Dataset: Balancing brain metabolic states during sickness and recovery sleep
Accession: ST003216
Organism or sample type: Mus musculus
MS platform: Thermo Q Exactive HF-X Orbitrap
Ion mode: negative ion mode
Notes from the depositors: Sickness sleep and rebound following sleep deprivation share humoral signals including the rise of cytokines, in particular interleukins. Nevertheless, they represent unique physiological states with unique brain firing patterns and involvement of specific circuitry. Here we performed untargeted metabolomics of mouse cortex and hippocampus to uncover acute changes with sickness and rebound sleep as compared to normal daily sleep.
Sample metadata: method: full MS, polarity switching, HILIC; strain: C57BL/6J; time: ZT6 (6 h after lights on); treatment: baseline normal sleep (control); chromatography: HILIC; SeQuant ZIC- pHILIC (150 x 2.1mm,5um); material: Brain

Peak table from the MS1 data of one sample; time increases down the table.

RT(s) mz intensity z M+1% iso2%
179 178.062 7.0e5 - - -
179 158.036 6.9e5 - - -
179 164.058 6.9e5 - - -
179 149.083 6.9e5 - - -
179 218.068 6.7e5 - - -
179 191.094 6.6e5 - - -
179 117.021 6.5e5 - - -
179 142.041 6.4e5 - - -
179 113.036 6.4e5 - - -
179 226.073 6.4e5 - - -
179 126.031 6.4e5 - - -
179 169.052 6.4e5 - - -
179 119.061 6.3e5 - - -
179 199.062 6.3e5 - - -
179 176.046 6.3e5 - - -
179 185.046 6.3e5 - - -
179 174.041 6.2e5 - - -
179 218.105 6.2e5 - - -
179 177.042 6.2e5 - - -
179 255.100 6.1e5 - - -
179 139.051 6.1e5 - - -
179 227.069 6.1e5 - - -
179 98.025 5.9e5 - - -
179 162.031 5.9e5 - - -
179 203.094 5.7e5 - - -
179 112.041 5.6e5 - - -
179 119.025 5.5e5 - - -
179 214.110 5.4e5 - - -
179 126.067 5.4e5 - - -
179 179.094 5.4e5 - - -
179 230.105 5.3e5 - - -
179 172.052 5.2e5 - - -
179 176.094 5.2e5 - - -
179 178.073 5.1e5 - - -
179 151.051 5.1e5 - - -
179 112.015 5.0e5 - - -
179 238.085 5.0e5 - - -
179 192.089 4.9e5 - - -
179 176.083 4.9e5 - - -
179 257.116 4.9e5 - - -
179 187.099 4.9e5 - - -
179 114.020 4.8e5 - - -
179 110.025 4.7e5 - - -
179 112.052 4.6e5 - - -
179 282.111 4.6e5 - - -
179 155.036 4.6e5 - - -
179 278.116 4.5e5 - - -
179 189.089 4.5e5 - - -
179 110.072 4.5e5 - - -
179 197.083 4.5e5 - - -
179 224.094 4.4e5 - - -
179 254.116 4.4e5 - - -
179 127.051 4.4e5 - - -
179 251.105 4.3e5 - - -
179 242.104 4.1e5 - - -
179 135.020 4.1e5 - - -
179 94.030 4.1e5 - - -
179 190.062 4.0e5 - - -
179 139.062 3.8e5 - - -
179 154.062 3.7e5 - - -
179 213.078 3.7e5 - - -
179 65.998 3.7e5 - - -
179 98.036 3.5e5 - - -
179 155.046 3.4e5 - - -
179 125.047 3.4e5 - - -
179 153.031 3.3e5 - - -
179 269.116 3.3e5 - - -
179 241.121 3.2e5 - - -
179 215.093 3.1e5 - - -
179 152.083 3.0e5 - - -
179 89.014 3.0e5 - - -
179 185.057 3.0e5 - - -
179 240.089 3.0e5 - - -
179 67.030 3.0e5 - - -
179 80.025 2.9e5 - - -
179 125.072 2.9e5 - - -
179 141.030 2.8e5 - - -
179 112.999 2.8e5 - - -
179 180.078 2.8e5 - - -
179 203.105 2.8e5 - - -
179 141.067 2.6e5 - - -
179 116.035 2.4e5 - - -
179 127.015 2.4e5 - - -
179 84.020 2.4e5 - - -
179 114.056 2.4e5 - - -
179 207.089 2.4e5 - - -
179 199.098 2.3e5 - - -
179 137.072 2.3e5 - - -
179 93.046 2.1e5 - - -
179 244.120 2.0e5 - - -
179 129.046 1.9e5 - - -
179 209.068 1.8e5 - - -
179 126.020 1.8e5 - - -
180 143.108 3.2e6 - - -
183 95.980 6.2e5 - - -
183 139.016 1.7e5 - - -
186 171.067 7.7e5 - - -
186 157.052 7.0e5 - - -
186 159.068 6.4e5 - - -
186 161.047 2.5e5 - - -
186 185.083 2.2e5 - - -
186 201.078 1.9e5 - - -
186 188.094 1.5e5 - - -
186 146.047 1.3e5 - - -
187 91.030 1.0e6 - - -
187 145.052 8.7e5 - - -
188 255.233 3.6e6 - - -
188 143.108 3.5e6 - - -
188 174.957 1.9e5 - - -
193 132.057 2.3e6 - - -
193 121.052 1.6e6 - - -
193 163.062 1.5e6 - - -
193 145.052 1.3e6 - - -
193 148.052 1.3e6 - - -
193 133.052 1.2e6 - - -
193 134.036 1.1e6 - - -
193 120.057 1.1e6 - - -
193 131.036 8.8e5 - - -
193 147.068 8.7e5 - - -
193 157.052 8.5e5 - - -
193 136.051 8.3e5 - - -
193 122.036 8.1e5 - - -
193 130.041 7.5e5 - - -
193 150.067 7.3e5 - - -
193 159.068 7.0e5 - - -
193 118.041 6.8e5 - - -
193 177.078 6.7e5 - - -
193 175.062 6.3e5 - - -
193 135.067 5.1e5 - - -
193 172.063 4.9e5 - - -
193 189.078 4.8e5 - - -
193 162.067 4.5e5 - - -
193 108.020 3.9e5 - - -
193 161.046 3.9e5 - - -
193 108.057 3.7e5 - - -
193 144.057 3.6e5 - - -
193 187.062 3.3e5 - - -
193 190.073 3.1e5 - - -
193 148.063 3.0e5 - - -
193 121.041 2.9e5 - - -
193 179.057 2.9e5 - - -
193 160.052 2.9e5 - - -
193 173.046 2.8e5 - - -
193 133.041 2.7e5 - - -
193 164.046 2.6e5 - - -
193 135.056 2.3e5 - - -
193 140.046 2.2e5 - - -
193 188.094 2.1e5 - - -
193 146.036 2.0e5 - - -
193 166.051 1.8e5 - - -
197 76.970 5.5e5 - - -
197 174.957 1.6e5 - - -
199 93.034 3.7e6 - - -
199 353.145 7.7e5 1 16 -
199 273.076 4.9e5 - - -
202 129.092 2.6e6 - - -
202 94.990 2.2e5 - - -
203 143.108 3.3e6 - - -
204 106.041 3.5e6 - - -
204 84.009 1.1e6 - - -
204 85.029 8.4e5 - - -
204 235.953 1.8e5 - - -
205 138.020 3.5e6 - - -
205 89.024 2.0e6 1 3 -
205 94.990 2.6e5 - - -
210 84.009 1.1e6 - - -
211 143.108 3.5e6 - - -
212 138.020 3.5e6 - - -
212 73.029 2.2e6 - - -
212 377.041 6.3e5 - - -
213 87.045 3.7e6 - - -
213 114.936 1.9e5 - - -
216 106.041 3.6e6 - - -
217 237.124 2.0e6 - - -
217 84.009 1.2e6 - - -
217 336.898 2.4e5 - - -
219 107.036 1.1e6 - - -
219 132.057 7.4e5 - - -
219 163.062 5.5e5 - - -
219 121.052 4.9e5 - - -
219 145.052 4.5e5 - - -
219 148.052 4.3e5 - - -
219 147.068 2.9e5 - - -
219 157.052 2.1e5 - - -
219 175.063 2.0e5 - - -
219 149.047 1.5e5 - - -
221 129.092 2.6e6 - - -
224 223.119 7.5e5 1 10 -
225 138.020 3.6e6 - - -
227 143.108 3.4e6 - - -
229 94.990 2.3e5 - - -
232 121.052 3.8e6 - - -
232 163.062 3.3e6 - - -
232 145.052 3.3e6 - - -
232 82.041 2.6e6 - - -
232 83.025 2.5e6 - - -
232 148.052 2.5e6 - - -
232 136.051 2.5e6 - - -
232 134.036 2.2e6 - - -
232 124.051 2.0e6 - - -
232 131.036 1.9e6 - - -
232 122.036 1.7e6 - - -
232 91.030 1.7e6 - - -
232 133.052 1.6e6 - - -
232 150.067 1.6e6 - - -
232 120.057 1.5e6 - - -
232 175.062 1.4e6 - - -
232 92.025 1.3e6 - - -
232 147.068 1.3e6 - - -
232 157.052 1.3e6 - - -
232 123.056 1.3e6 - - -
232 177.078 1.3e6 - - -
232 159.068 1.1e6 - - -
232 134.072 1.1e6 - - -
232 108.020 1.0e6 - - -
232 110.036 1.0e6 - - -
232 149.047 1.0e6 - - -
232 162.067 9.9e5 - - -
232 118.041 9.5e5 - - -
232 138.067 8.9e5 - - -
232 189.078 8.9e5 - - -
232 135.068 8.7e5 - - -
232 186.078 8.7e5 - - -
232 130.041 8.5e5 - - -
232 95.025 8.4e5 - - -
232 179.057 8.0e5 - - -
232 81.046 7.9e5 - - -
232 68.014 7.8e5 - - -
232 146.072 6.9e5 - - -
232 125.036 6.8e5 - - -
232 172.063 6.7e5 - - -
232 160.063 6.2e5 - - -
232 198.078 6.0e5 - - -
232 112.041 5.9e5 - - -
232 108.057 5.8e5 - - -
232 97.041 5.8e5 - - -
232 166.062 5.6e5 - - -
232 137.036 5.5e5 - - -
232 105.046 5.3e5 - - -
232 200.094 5.2e5 - - -
232 152.046 5.2e5 - - -
232 111.056 5.1e5 - - -
232 140.046 5.0e5 - - -
232 190.073 4.8e5 - - -
232 121.041 4.7e5 - - -
232 172.958 4.4e5 - - -
232 144.057 4.4e5 - - -
232 160.052 4.3e5 - - -
232 139.051 4.2e5 - - -
232 173.046 4.2e5 - - -
232 164.046 4.1e5 - - -
232 151.062 4.1e5 - - -
232 113.036 4.1e5 - - -
232 126.031 4.0e5 - - -
232 201.078 3.9e5 - - -
232 161.083 3.9e5 - - -
232 150.031 3.8e5 - - -
232 90.010 3.8e5 - - -
232 127.051 3.7e5 - - -
232 99.020 3.6e5 - - -
232 138.031 3.5e5 - - -
232 165.078 3.4e5 - - -
232 135.056 3.4e5 - - -
232 164.083 3.3e5 - - -
232 162.078 3.3e5 - - -
232 178.062 3.0e5 - - -
232 93.009 2.9e5 - - -
232 151.051 2.9e5 - - -
232 146.036 2.9e5 - - -
232 133.041 2.7e5 - - -
232 115.051 2.7e5 - - -
232 119.025 2.5e5 - - -
232 147.030 2.4e5 - - -
232 141.067 2.2e5 - - -
232 123.020 2.2e5 - - -
232 146.047 2.2e5 - - -
232 177.041 2.2e5 - - -
232 183.067 1.9e5 - - -
232 155.046 1.9e5 - - -
232 178.073 1.9e5 - - -
232 96.057 1.9e5 - - -
232 112.015 1.7e5 - - -
232 141.030 1.7e5 - - -
232 159.030 1.7e5 - - -
232 99.056 1.4e5 - - -
233 143.108 3.3e6 - - -
233 239.044 1.3e6 1 5 -
234 258.921 3.4e5 - - -
236 75.009 6.5e5 - - -
237 417.117 4.0e5 - - -
237 194.906 2.5e5 - - -
239 96.970 1.1e6 - - -
239 152.035 5.3e5 - - -
239 174.956 1.4e5 - - -
240 87.045 3.7e6 - - -
240 138.020 3.3e6 - - -
240 255.233 3.3e6 - - -
240 129.092 2.5e6 - - -
240 73.029 2.3e6 - - -
240 94.990 2.6e5 - - -
244 138.020 3.6e6 - - -
244 84.009 1.3e6 - - -
244 198.954 4.0e5 - - -
244 139.016 1.3e5 - - -
244 94.973 1.3e5 - - -
245 219.175 2.8e6 - - -
245 163.062 6.8e5 - - -
245 173.082 1.4e5 - - -
247 171.068 2.2e5 - - -
248 107.036 1.2e6 - - -
248 132.057 8.5e5 - - -
248 121.052 5.7e5 - - -
248 145.052 4.7e5 - - -
248 134.036 4.2e5 - - -
248 133.052 4.0e5 - - -
248 118.041 2.9e5 - - -
248 147.067 2.8e5 - - -
248 135.067 2.6e5 - - -
248 157.052 2.5e5 - - -
248 175.062 2.5e5 - - -
248 177.078 2.3e5 - - -
248 131.036 2.2e5 - - -
248 119.035 1.7e5 - - -
248 200.094 1.6e5 - - -
248 202.073 1.4e5 - - -
248 173.083 1.3e5 - - -
249 76.970 5.8e5 - - -
249 276.931 2.4e5 - - -
250 166.993 9.0e5 - - -
251 94.990 2.9e5 - - -
252 174.956 2.6e5 - - -
255 105.046 3.1e5 1 14 -
255 130.041 3.0e5 - - -
255 186.078 1.9e5 - - -
255 159.068 1.8e5 - - -
256 83.025 1.5e6 - - -
257 143.108 3.5e6 - - -
257 135.066 1.7e6 - - -
257 93.001 8.0e5 - - -
257 94.973 1.2e5 - - -
258 87.045 3.7e6 - - -
258 255.233 3.5e6 - - -
260 174.956 2.6e5 - - -
260 316.088 1.7e5 - - -
261 285.074 1.8e6 1 9 -
262 85.029 9.2e5 - - -
264 315.085 1.7e6 - - -
264 84.009 1.1e6 - - -
264 96.969 1.1e6 - - -
264 134.049 3.4e5 - - -
266 106.041 3.7e6 - - -
268 95.980 7.1e5 - - -
269 143.108 3.6e6 - - -
269 255.233 3.4e6 - - -
269 129.092 2.7e6 - - -
269 135.945 1.2e6 - - -
269 93.001 8.3e5 - - -
269 91.040 6.0e5 - - -
269 114.936 2.4e5 - - -
269 171.043 2.1e5 - - -
269 168.030 1.3e5 - - -
274 255.233 3.6e6 - - -
274 219.175 3.0e6 - - -
274 109.041 1.9e6 - - -
274 107.036 1.4e6 - - -
274 132.057 1.2e6 - - -
274 91.030 1.1e6 - - -
274 93.001 9.0e5 - - -
274 163.062 8.9e5 - - -
274 120.057 8.2e5 - - -
274 130.041 7.1e5 - - -
274 145.052 6.8e5 - - -
274 171.043 6.6e5 - - -
274 136.051 6.5e5 - - -
274 107.044 6.5e5 - - -
274 121.052 6.3e5 - - -
274 133.052 6.2e5 - - -
274 105.046 6.0e5 - - -
274 148.051 5.7e5 - - -
274 147.067 5.6e5 - - -
274 186.078 4.7e5 - - -
274 157.052 4.6e5 - - -
274 134.036 4.4e5 - - -
274 131.036 4.2e5 - - -
274 118.041 4.2e5 - - -
274 110.036 4.2e5 - - -
274 150.067 4.2e5 - - -
274 171.068 4.1e5 - - -
274 122.036 3.8e5 - - -
274 159.068 3.7e5 - - -
274 138.067 3.0e5 - - -
274 175.062 2.9e5 - - -
274 107.025 2.9e5 - - -
274 162.067 2.9e5 - - -
274 146.072 2.7e5 - - -
274 177.078 2.7e5 - - -
274 189.078 2.7e5 - - -
274 144.056 2.4e5 - - -
274 108.020 2.1e5 - - -
274 149.047 2.0e5 - - -
